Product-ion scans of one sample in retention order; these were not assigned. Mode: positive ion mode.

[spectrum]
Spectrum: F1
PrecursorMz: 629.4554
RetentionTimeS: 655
81.0628		589
99.0764		604
121.0987		621
137.0874		476
143.0849		610
147.1155		535
149.1298		658
233.0715		5595
233.1952		514
234.0806		1038
235.0885		829
262.1872		551
283.2601		9999
284.2646		1268
285.0034		487
290.1717		524
295.2334		621
307.2614		487
310.2875		706
311.2922		567
317.1741		1081
318.1760		589
319.1870		840
321.2327		530
343.1873		947
345.2092		1872
348.2094		535
398.3781		631
467.8256		642
563.3929		487
608.9999		530
619.4021		615
625.5135		498
627.4565		973
627.5152		535
629.4595		3750

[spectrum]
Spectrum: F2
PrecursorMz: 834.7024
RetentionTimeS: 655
99.0371		723
105.0716		591
109.0731		635
117.0878		1225
119.0831		785
133.0802		698
158.1260		578
207.1295		917
241.1519		785
270.7068		635
309.2777		9999
310.2783		1263
311.2898		2193
353.3027		1445
355.2795		842
365.1324		1006
399.3557		572
416.2971		654
505.3271		559
527.3380		559
547.4092		654
549.4284		1401
552.8796		622
641.5455		553
764.5640		7524
765.5617		2734
786.5708		559
796.5430		572
817.6870		578
831.2656		610
831.5734		1307
831.6328		1854
831.6733		1766
832.5762		810
832.6393		1791
832.7043		1710

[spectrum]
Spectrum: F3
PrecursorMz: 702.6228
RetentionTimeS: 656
133.0803		178
177.1064		215
217.1096		114
221.1230		131
227.2015		160
239.1458		101
279.1158		101
283.2555		101
309.1458		103
309.2321		130
309.2762		9999
310.2793		1349
311.2508		115
311.2915		1157
312.2991		205
353.3044		109
365.1331		998
387.2497		201
403.2127		127
417.2264		363
418.2285		295
419.2384		153
420.2461		124
631.4487		120
699.3981		190
699.4636		191
699.5397		242
700.4817		125
700.5462		262
702.6205		183

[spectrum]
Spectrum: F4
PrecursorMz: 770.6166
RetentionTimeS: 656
109.0981		418
147.0913		464
177.1618		719
182.9816		500
189.1103		566
227.1793		505
243.1346		602
270.1759		413
283.2602		1107
284.2654		1260
285.2690		826
289.2466		383
309.2716		938
321.2676		388
332.2180		388
397.3858		531
403.2773		413
443.3402		393
480.9087		408
583.9124		924
603.4075		561
629.4443		515
632.4536		393
677.4320		413
727.5230		403
733.5499		393
739.8696		408
744.8447		1000
746.1879		408
766.5085		449
766.5685		1312
767.5032		668
767.6014		4091
768.5482		1189
768.5962		2525
770.6158		9999

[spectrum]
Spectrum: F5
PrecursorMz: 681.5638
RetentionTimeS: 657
243.0976		140
267.1181		343
283.2618		171
284.2594		219
337.1024		4736
338.1073		1106
339.1101		128
365.1337		9999
366.1367		1976
367.1386		330
401.2341		140
679.4838		165
679.5421		850
681.5629		5488

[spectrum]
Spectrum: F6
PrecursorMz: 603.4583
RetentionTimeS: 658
107.0414		583
120.0588		569
122.0980		556
145.0963		563
153.1084		643
173.1343		710
211.0821		603
231.0758		656
249.2627		710
261.1082		516
281.2398		750
283.2617		1058
291.1527		509
297.2761		864
307.1895		1219
316.2014		763
317.1697		6796
318.1709		1293
318.3245		556
319.1862		9999
320.1890		3069
323.3361		522
343.2190		536
345.1962		529
365.1303		3838
366.1393		690
389.2497		984
409.7794		569
411.3607		1494
412.3637		1266
438.7999		924
519.3329		589
573.4479		536
575.8915		630
601.4416		2685
603.4573		6952

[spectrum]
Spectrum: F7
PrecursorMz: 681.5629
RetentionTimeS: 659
115.0752		114
233.1134		158
267.1138		113
283.2647		273
284.2664		378
285.2672		242
337.1026		4646
338.1077		1350
339.1084		152
365.1351		9999
366.1370		2966
366.2400		132
367.1411		461
368.1475		201
679.5513		937
681.5635		5751

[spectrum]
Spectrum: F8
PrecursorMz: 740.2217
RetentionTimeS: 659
99.0752		1639
108.0831		1318
115.0717		4357
117.0860		5844
157.1181		4218
166.1261		1655
175.1299		9999
176.1342		1636
186.1212		3191
215.1602		2048
233.1731		8027
244.1608		2717
291.2119		2993
302.2052		1763
331.2028		1422
349.2552		1804
389.2503		2903
447.2925		3586
448.2912		1295
467.3113		2038
483.3506		1448
496.3298		1260
505.3351		3105
523.3827		1369
525.3463		1493
544.5074		1714
562.5213		2320
563.3716		3017
564.3852		1415
621.4227		2126
674.5018		1324
679.4656		4943
724.5676		1730
737.4982		3200
738.4882		1876
738.6000		1528

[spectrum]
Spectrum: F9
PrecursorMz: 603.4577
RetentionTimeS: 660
125.9252		310
142.9332		283
158.9592		290
175.1580		283
183.1109		370
210.1118		367
211.0965		660
211.1427		370
213.1780		296
233.1159		542
243.0986		431
243.1940		353
261.1031		915
283.2535		340
289.1360		310
297.2733		761
307.1968		340
317.1762		1855
318.1754		619
319.1872		9999
319.2727		323
320.1375		327
320.1875		1817
320.2240		337
331.2035		353
365.1339		1896
365.2087		323
366.1313		586
411.3546		303
412.3698		381
413.3713		370
545.8804		296
587.4544		296
601.4346		1413
601.5195		680
603.4567		3891

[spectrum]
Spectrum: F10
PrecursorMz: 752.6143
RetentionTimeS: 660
133.0848		491
151.1091		530
166.0978		371
172.1180		338
175.1552		381
177.1094		657
181.0963		335
221.1557		446
225.1854		530
227.1987		5225
228.1997		1240
244.2118		312
247.1717		351
271.2183		332
283.2588		316
309.2757		859
310.2814		788
311.2891		970
312.2846		355
333.1145		312
353.2276		433
368.2129		312
389.2598		387
397.3740		322
401.3528		316
471.4288		316
547.4120		309
617.4448		319
619.3268		322
661.4734		312
736.7262		329
749.5479		540
749.5947		397
750.4964		368
750.6423		329
752.6111		9999

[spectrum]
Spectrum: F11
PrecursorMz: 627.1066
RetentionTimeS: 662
87.0398		2466
99.0745		1382
115.0681		1797
117.0901		2685
139.1118		1440
157.1019		1678
157.1216		2186
175.1297		4279
215.1461		1415
226.9524		1941
233.0730		2110
233.1706		4382
307.2585		1822
313.1981		2551
329.1898		1517
331.2069		3491
337.1036		1814
349.2556		1610
389.2505		7314
390.2529		1432
397.3882		1423
408.2545		1653
409.2611		1567
409.7686		1678
445.2795		1636
447.2933		9999
496.8363		1432
505.3297		4880
506.3394		1466
563.3765		3652
564.3799		1694
619.4036		1567
621.4298		6459
622.4275		2788
624.4860		1534
625.5068		2016

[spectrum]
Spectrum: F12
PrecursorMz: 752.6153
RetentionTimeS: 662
117.0868		276
133.0821		334
139.0800		279
177.0155		347
177.1588		295
201.1769		279
221.1836		321
227.1964		1919
228.2011		859
233.0761		331
236.1510		344
271.2246		564
295.2499		324
307.2632		302
309.2786		542
309.3328		337
310.2848		723
311.2945		1174
312.2951		898
417.1870		289
437.2957		360
455.3154		392
471.3033		412
487.8425		302
527.3199		350
550.4351		276
555.3812		292
617.4526		337
619.4992		370
688.4991		327
749.5896		1413
750.5101		418
750.5835		392
750.6191		587
750.8328		370
752.6116		9999

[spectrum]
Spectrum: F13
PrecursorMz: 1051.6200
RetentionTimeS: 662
93.0650		617
141.1609		496
145.1015		526
213.1695		544
233.1710		381
275.2271		490
279.1952		484
297.2657		563
328.1447		375
366.1953		381
379.0340		460
395.2718		454
453.0077		538
454.0578		653
510.0867		478
566.1942		435
566.8792		417
584.1770		448
639.2368		526
640.2418		1476
663.2319		351
677.2753		393
696.3400		508
698.3019		345
749.5887		435
769.3841		472
840.3913		357
1017.7756		429
1048.7629		514
1049.5946		1373
1051.6200		9999

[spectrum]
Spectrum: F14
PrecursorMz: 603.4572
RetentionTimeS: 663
108.0836		279
113.0417		291
124.9949		242
145.1005		242
158.9690		251
171.0802		282
179.1106		254
216.9228		496
223.1228		282
227.1785		273
227.2178		303
244.2119		224
282.2526		306
302.1743		288
309.2782		236
315.0826		208
317.1700		214
319.1848		9999
320.1879		2108
321.1570		294
321.1908		545
339.1090		214
346.2396		273
365.1378		1136
366.1332		260
366.1887		386
397.3802		316
412.3652		377
425.3562		251
471.1747		306
486.3618		288
525.3575		505
533.4093		239
601.4473		594
601.4980		585
603.4575		3579

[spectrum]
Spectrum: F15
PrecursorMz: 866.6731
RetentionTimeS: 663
127.1439		823
150.0993		707
177.1158		1128
179.1030		886
191.1005		1119
246.2285		1038
295.2599		680
297.2729		1620
298.1812		698
298.2845		779
302.2054		958
309.2854		859
319.1389		743
320.8566		850
323.2165		796
323.2855		725
337.1182		725
350.2556		842
365.1394		1155
403.2576		779
407.3619		1235
433.7036		689
447.3163		913
481.3747		770
491.3521		707
526.8254		976
581.4149		976
646.5953		698
670.4490		904
731.3911		850
769.6099		725
778.6426		842
835.5796		716
863.6783		2964
864.6846		1656
866.6729		9999

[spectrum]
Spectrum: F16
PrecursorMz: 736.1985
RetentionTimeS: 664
115.0706		3510
117.0903		4890
157.1188		2600
159.1360		1284
175.1289		4160
215.1650		1473
227.1928		1332
233.1729		9999
267.1576		1038
271.2143		1006
279.1892		1172
283.2679		927
291.2108		1600
293.2043		1038
294.9420		991
297.1681		1466
309.2201		887
315.2288		911
328.7466		2004
361.2320		991
367.2685		959
387.2878		943
407.3039		1434
425.3076		959
445.2868		1228
447.2921		1133
505.3297		2306
558.4114		1514
563.3596		1133
597.4951		1014
621.4159		2297
679.4670		1521
732.5374		1806
732.6033		1593
733.5533		2029
734.5611		1759

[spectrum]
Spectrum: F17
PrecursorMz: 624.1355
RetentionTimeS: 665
99.0745		1934
115.0725		2398
117.0867		7994
175.1301		9476
186.1252		2692
197.1116		2603
211.0907		6283
233.1738		7149
244.1626		2272
273.1854		4155
291.2132		3041
302.2034		2745
323.2567		2139
331.2422		1899
349.2522		3602
367.2717		1872
371.2384		2451
380.7487		1970
387.2301		2674
389.2463		5098
409.2741		2558
429.2862		1925
438.2871		1899
447.2895		9165
448.2916		2229
467.3011		2005
505.3316		9999
506.3389		1872
561.3579		3727
563.3716		5836
603.4006		2407
621.4211		8778
621.5101		3120
622.4060		2780
622.4947		2647
622.5441		2113

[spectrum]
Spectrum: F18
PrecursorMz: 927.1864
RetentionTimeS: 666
99.0753		2109
101.0915		2934
115.0717		3305
117.0860		4428
157.1176		2602
159.1359		4475
175.1287		9506
186.1221		4660
206.1371		2151
215.1415		4052
233.1712		9999
235.1566		2226
244.1646		2556
264.1772		2005
270.7055		3569
273.1853		5556
291.2117		5844
300.2237		1723
302.2014		3386
331.7327		1658
360.2431		2517
389.2634		3054
407.2947		1940
425.3064		1850
447.2993		3056
502.8796		1653
505.3361		3364
523.3797		1653
621.4147		1799
679.4526		1850
732.5374		1813
737.5044		2480
790.5833		1620
795.5316		1639
853.5877		2005
927.1902		8139

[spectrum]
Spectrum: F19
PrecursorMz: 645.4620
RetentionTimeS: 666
133.0831		499
175.0921		482
176.1485		571
193.1501		538
195.1072		532
202.1313		482
205.1131		643
207.2045		493
233.0714		2145
235.0804		532
241.1497		488
247.1218		582
261.1447		532
262.2589		499
264.2464		482
265.1352		582
283.2348		499
283.2589		737
294.9321		549
309.2715		560
313.2803		837
321.1427		665
333.1644		1546
333.3241		637
337.1042		1496
358.2093		571
361.1935		831
363.2054		549
363.2599		1263
387.2530		493
417.3222		482
585.4315		560
587.3840		482
643.4666		1651
643.5917		1025
645.4607		9999

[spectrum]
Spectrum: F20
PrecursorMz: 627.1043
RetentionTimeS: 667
99.0776		1755
117.0863		6782
157.1192		4382
159.1327		1776
175.1277		7470
177.1174		2335
186.1200		5869
215.1438		3149
233.1730		6938
273.1812		2069
291.2122		3396
307.2604		2053
313.1945		2278
323.2549		2042
331.2160		2236
371.2411		2663
380.2404		1562
380.7462		3071
381.2495		2273
389.2487		9350
409.2655		3088
438.2846		4069
438.7856		1693
445.2731		1980
447.2942		9433
448.2934		3652
505.3344		9999
506.3391		2763
563.3732		7084
564.3797		2121
621.4188		7597
622.4136		2946
623.5191		2617
624.4663		4377
625.4854		1849
625.5179		2126

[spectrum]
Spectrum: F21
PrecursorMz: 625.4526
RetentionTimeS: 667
99.0742		1653
115.0713		3684
117.0865		6401
137.1010		1221
157.1011		2544
175.1297		5727
186.1205		3305
211.0891		3530
215.1545		1473
233.1725		5829
244.1620		1698
291.2143		4726
293.1827		1186
302.2062		1376
313.1940		3862
331.2074		1163
371.2448		1784
387.2381		1405
389.2491		7270
390.2455		2406
409.7691		1128
437.2823		1312
438.2895		1359
447.2899		6464
448.2971		1681
467.8090		1647
487.3189		1249
503.3228		1750
505.3290		7236
561.3626		3230
563.3682		5488
564.3741		2883
621.4193		7328
622.4233		2739
623.4645		9999
623.5146		3403

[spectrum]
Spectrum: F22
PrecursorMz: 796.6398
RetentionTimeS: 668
99.0750		1229
109.1010		1410
115.0737		2276
117.0875		5662
137.1010		1315
157.1172		2033
175.1319		4410
176.1327		1063
186.1170		1110
197.1109		1213
227.1970		9999
228.1993		2599
233.1704		5907
234.1754		1363
275.1651		1095
291.2146		1646
302.2004		1481
312.2952		992
313.1961		1095
325.2191		977
365.1296		1229
371.2365		1370
389.2491		992
409.2717		2149
445.2838		1441
447.2951		1638
483.3492		1063
505.3424		1993
554.3803		1370
563.3839		2023
621.4150		2291
679.4604		2362
737.4990		2994
793.5294		2015
794.6555		1126
796.6332		9279

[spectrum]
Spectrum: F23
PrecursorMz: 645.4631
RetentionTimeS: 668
93.0621		758
131.0748		715
135.0043		707
151.1098		743
153.0857		592
159.1107		563
191.0988		570
193.1503		837
203.1261		664
218.1994		643
223.1374		693
233.0776		1523
233.1672		578
241.2143		664
255.1240		737
267.1831		578
283.2617		946
309.2749		715
333.1650		758
333.2007		967
337.1010		967
339.3261		2086
340.3402		606
359.1699		773
365.1282		1069
388.2615		743
395.2542		599
415.2608		729
437.2831		801
505.5919		715
579.4511		621
642.5193		679
643.4028		606
643.4530		2115
643.4897		2130
645.4643		9999

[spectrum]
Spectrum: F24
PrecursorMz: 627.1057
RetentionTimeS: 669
108.0817		1334
115.0713		1786
117.0861		9999
157.1188		3530
175.1287		7450
186.1235		2123
215.1381		1143
233.1731		5219
291.2143		2281
307.2607		1316
313.1940		2384
323.2537		1289
331.2109		1878
351.2184		2113
371.2434		1391
380.2456		1537
389.2484		7782
390.2465		1838
409.2642		1373
438.2885		2126
447.2924		7138
448.2949		1821
467.3016		1161
467.8052		1276
496.3322		1764
503.3094		1715
505.3369		5615
506.3385		1941
563.3694		4797
619.3979		1759
621.4199		4899
622.4202		2715
623.5193		1227
624.4737		1723
624.5392		1457
625.4974		1577

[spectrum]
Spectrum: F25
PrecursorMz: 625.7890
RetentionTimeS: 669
117.0879		8529
157.1183		3469
175.1301		5986
185.1131		2358
186.1236		2472
197.1113		1300
211.0916		1636
215.1579		1770
233.1725		9999
244.1628		1230
251.1848		1467
273.1832		1527
291.2145		3562
302.2072		1603
313.1937		1841
331.2059		3108
342.2216		1899
351.2201		1317
371.2417		1705
380.2434		2866
387.2344		2697
389.2504		6054
409.2648		2066
409.7650		1603
438.2883		2223
447.2928		7221
448.2903		2817
503.3207		1738
505.3336		8241
506.3340		1959
563.3730		8891
619.3989		2153
621.4139		5751
622.4114		2153
623.4609		2035
623.5199		5029

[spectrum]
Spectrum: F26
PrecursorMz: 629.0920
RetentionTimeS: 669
115.0715		969
117.0872		2842
157.1204		796
175.1301		1338
186.1205		1130
197.1135		793
233.1719		1767
244.1656		809
273.1825		915
283.2614		7748
291.2175		1061
307.2600		2190
313.1968		931
331.2049		1035
342.7201		632
351.2184		1799
371.2385		1011
389.2522		2602
390.2487		1218
409.2674		1308
429.2757		1218
438.2894		1609
438.7854		854
447.2898		3650
448.2943		825
467.3079		1582
467.8077		645
503.3208		1343
505.3321		2351
506.3380		756
563.3724		2125
564.3727		663
621.4160		2308
622.4244		1061
627.4639		1542
629.0906		9999

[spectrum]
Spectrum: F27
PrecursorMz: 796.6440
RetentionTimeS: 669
99.0776		2615
115.0710		4136
117.0863		5325
157.1197		1970
175.1335		3853
183.0994		1000
186.1200		1499
197.1120		884
226.9481		1898
227.2001		9999
231.1567		1340
233.1706		4576
234.1796		1789
271.1900		1434
291.2161		3433
292.2202		1536
331.2149		1086
337.1035		1289
397.2524		1000
425.3025		1470
447.2913		2947
448.2867		985
467.8143		884
503.3210		1152
505.3353		4049
563.3759		1282
621.4111		3251
679.4612		1688
737.5054		1275
792.5498		906
793.5015		1043
793.6206		1225
793.8795		956
794.6132		1412
794.6696		1673
796.6390		5279

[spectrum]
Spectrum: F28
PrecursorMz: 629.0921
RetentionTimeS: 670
117.0878		879
157.1173		1048
175.1283		1625
186.1194		890
233.0737		817
233.1737		851
244.1611		1114
273.1848		1029
283.2610		9999
307.2635		1196
308.2638		1029
313.1998		981
323.2546		774
331.2084		1315
342.2185		817
371.2414		1575
380.2405		1184
389.2523		2419
390.2536		687
409.2700		2026
429.2820		834
438.2852		1509
445.2758		687
447.2902		2588
467.3072		1083
497.3333		715
505.3340		3335
506.3288		986
525.3549		1043
563.3748		3481
564.3781		839
621.4231		1921
622.4191		707
627.4561		712
627.5046		774
629.0976		8334

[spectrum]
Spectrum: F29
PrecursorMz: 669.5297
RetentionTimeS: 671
127.1466		759
133.0858		1076
137.0594		1014
147.1137		820
155.1007		759
161.0729		882
173.1155		1041
183.1939		1049
233.0154		908
233.1756		838
241.1566		793
307.2595		987
309.2701		1305
311.2938		2451
323.2553		2355
324.2650		820
325.1931		3227
326.1989		855
343.2231		1217
352.2499		855
357.2113		776
365.1367		2583
366.1381		1551
385.1979		1367
387.2452		882
413.2650		1208
429.3170		1031
620.5981		793
651.4321		767
665.5573		970
666.4795		829
666.5125		944
666.5632		4196
667.5479		3254
667.6499		926
669.5233		9999

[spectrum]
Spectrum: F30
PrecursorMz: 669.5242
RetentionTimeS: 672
93.0660		530
116.1028		486
139.0687		505
149.0948		600
151.1056		505
161.1243		549
185.1278		524
199.1478		625
209.1561		549
211.1728		669
223.1528		562
228.1976		808
261.1024		549
309.2729		1225
311.0886		594
312.2912		606
323.2532		2184
337.1003		625
343.2243		486
344.2247		631
365.1339		1288
366.1378		947
367.3573		511
373.1880		536
378.1692		486
389.2435		846
397.3828		543
411.2861		536
413.2499		638
428.3132		581
665.5721		713
666.5642		1395
666.7161		738
667.4747		663
667.5559		2096
669.5284		9999

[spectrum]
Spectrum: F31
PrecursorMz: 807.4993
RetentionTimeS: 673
145.0959		108
175.1426		142
177.1245		103
186.9916		121
199.1467		147
283.2613		317
284.2592		231
309.2823		212
310.2744		122
337.1019		3073
338.1067		859
341.1884		164
381.2607		587
382.2646		144
413.3857		159
414.2990		107
483.3110		134
493.3838		9999
494.3863		2966
495.3907		881
549.4216		134
739.5112		102
803.5552		258
803.8730		206
804.2234		154
804.5631		100
804.8802		141
805.6445		243
805.6885		195

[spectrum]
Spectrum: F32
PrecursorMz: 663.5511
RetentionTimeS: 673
95.0737		157
111.0738		147
121.0955		144
153.0883		191
178.1618		129
227.1978		2898
228.2001		470
233.2194		152
248.1544		127
255.2354		138
263.0868		127
267.2773		147
280.2325		127
290.9463		135
309.2804		265
310.2808		208
311.2923		867
313.2944		148
339.1545		138
341.2052		130
342.2187		123
347.2313		176
363.3271		145
365.1262		417
389.2515		142
467.3018		121
490.3340		126
506.3344		127
595.4195		150
597.4631		138
621.4166		123
629.4374		151
660.4812		538
661.4813		911
661.5333		389
663.5493		9999

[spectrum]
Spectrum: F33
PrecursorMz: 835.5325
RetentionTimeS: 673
117.0834		818
117.1062		483
175.1314		425
195.1261		525
206.1354		442
244.1623		533
291.2135		648
296.2574		458
309.2828		2639
310.2810		1000
337.1068		516
350.2684		446
365.1340		7514
366.1334		1970
367.2736		669
409.7741		698
428.2584		483
447.2823		855
466.3178		822
493.3830		9999
493.4987		463
494.3875		3720
495.3911		958
498.3136		430
547.4042		665
549.4251		648
651.5827		434
681.4537		434
745.1841		438
765.4347		492
831.5782		434
831.6664		590
832.6498		554
833.5798		520
833.6129		690
833.6874		917

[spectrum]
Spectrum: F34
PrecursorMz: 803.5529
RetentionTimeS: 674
99.0751		1064
115.0702		1064
117.0867		3576
175.1276		2495
186.1182		2251
215.1649		1064
233.1692		1990
244.1661		1623
291.2108		2274
302.2013		1006
337.1036		4619
389.2513		1658
409.2641		1175
438.2909		1878
447.2923		1960
493.3828		9999
496.3257		965
496.8237		965
505.3343		1367
525.3478		1186
554.3661		948
554.8676		1158
563.3774		1902
564.3798		1623
583.3911		1105
621.4185		1472
679.4671		1204
737.4919		1559
738.5093		1082
795.5432		2776
796.5507		1251
799.5478		977
800.6375		1291
801.6004		5102
801.6663		1245
803.5502		4838

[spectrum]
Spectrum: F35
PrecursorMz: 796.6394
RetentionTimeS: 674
108.0823		1697
115.0715		3908
117.0873		6908
151.1085		1501
157.1188		3881
175.1294		4565
176.1337		1394
227.1960		9999
227.2378		1315
228.1978		1572
233.1726		7363
244.1783		1874
271.2359		1474
291.2092		1225
302.2042		1811
309.2271		1323
331.2045		1643
371.2397		1385
380.2401		1954
389.2494		1936
429.2782		1741
438.2851		1252
447.2920		2175
496.3230		2229
505.3300		3498
513.3162		1181
514.3682		1341
525.3475		2372
541.4000		1990
554.3712		1332
563.3800		2895
564.3835		1269
621.4142		2717
679.4592		3320
737.4960		2486
796.6277		5087

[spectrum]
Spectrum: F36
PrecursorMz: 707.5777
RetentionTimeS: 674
99.1139		101
117.0844		71
127.1422		100
145.1015		100
161.1235		77
167.1003		74
175.1334		85
183.1008		89
184.8837		74
193.1172		73
211.1255		73
215.1495		87
227.1961		1955
228.2026		355
262.2462		78
263.2367		76
264.2715		75
271.2498		74
283.2579		105
300.2870		74
309.2746		875
310.2794		951
311.2909		645
312.2983		133
365.1344		6230
366.1360		1218
366.3046		80
367.1483		283
451.2207		77
451.3205		88
525.8488		140
704.5519		100
704.6249		116
705.5276		271
705.6364		84
707.5773		9999

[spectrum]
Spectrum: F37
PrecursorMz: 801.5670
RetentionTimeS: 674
115.0682		2484
117.0867		5078
157.1201		3779
159.1381		1770
175.1277		9999
186.1192		2163
206.1418		1814
215.1402		5004
233.1720		9955
234.1831		1770
244.1653		3117
302.2099		1859
365.1330		1903
389.2455		4047
390.2499		1993
438.7733		1795
447.2899		6757
467.3110		2751
487.3152		2020
525.3521		4013
564.3755		2895
621.4310		3154
679.4558		3654
680.4680		2145
737.5012		5610
738.5043		1805
795.5421		5595
796.5377		2225
797.5840		2020
797.6323		2002
798.6349		1966
799.5506		2386
799.6319		2519

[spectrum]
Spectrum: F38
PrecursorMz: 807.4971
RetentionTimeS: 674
99.0749		357
109.0618		398
123.9376		341
133.0803		467
147.1141		690
149.0556		394
167.1386		341
194.1564		402
226.9494		718
228.9160		349
233.1746		341
234.2271		341
283.2604		2573
309.2769		1396
337.0997		3388
338.1058		779
365.1378		836
369.0155		341
381.2550		394
410.3860		365
413.2353		398
493.3861		9999
494.3860		2519
494.5981		377
495.3901		649
506.2976		377
511.4026		345
535.3708		353
543.4319		430
549.4227		824
603.4606		406
803.5439		1295
803.8968		390
804.2390		369
805.6162		710
805.6921		633

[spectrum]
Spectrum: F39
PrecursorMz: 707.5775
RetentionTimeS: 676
97.0587		80
105.0663		72
111.0761		68
142.1618		69
157.1273		70
181.1580		86
195.1160		112
205.1604		103
226.9459		118
227.1976		2798
228.2014		129
233.1678		88
261.1066		91
284.2601		84
295.2490		74
309.2750		905
309.3281		68
310.2788		856
311.2850		615
312.2996		115
325.2047		74
337.1027		120
345.2391		72
365.1342		6616
366.1360		1438
367.1404		284
369.2500		99
423.3596		108
448.3643		70
467.8140		93
496.3192		69
643.4788		94
692.5700		107
705.5201		178
705.6287		116
707.5795		9999

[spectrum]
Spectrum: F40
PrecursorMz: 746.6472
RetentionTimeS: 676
99.0761		382
117.0867		541
175.1304		496
186.1217		533
233.1718		399
309.2767		9999
310.2795		1838
351.2255		381
371.2402		599
380.2429		643
389.2507		784
409.2646		652
409.7626		653
438.2937		807
438.7877		569
447.2937		1311
467.3080		1142
467.8118		749
468.3100		399
496.3269		807
497.3325		453
505.3319		571
525.3511		758
545.3692		372
554.3602		509
554.8663		475
563.3734		497
583.3954		439
612.4173		406
621.4126		699
679.4550		1225
680.4672		487
737.5000		958
738.4953		596
744.8437		3134
746.6420		395

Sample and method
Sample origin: Homo sapiens
Instrument: maXis
Study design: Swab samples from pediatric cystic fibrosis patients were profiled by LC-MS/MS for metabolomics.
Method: maXis LC-MS/MS
Clinical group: pediatric cystic fibrosis
Study: Pediatric CF samples
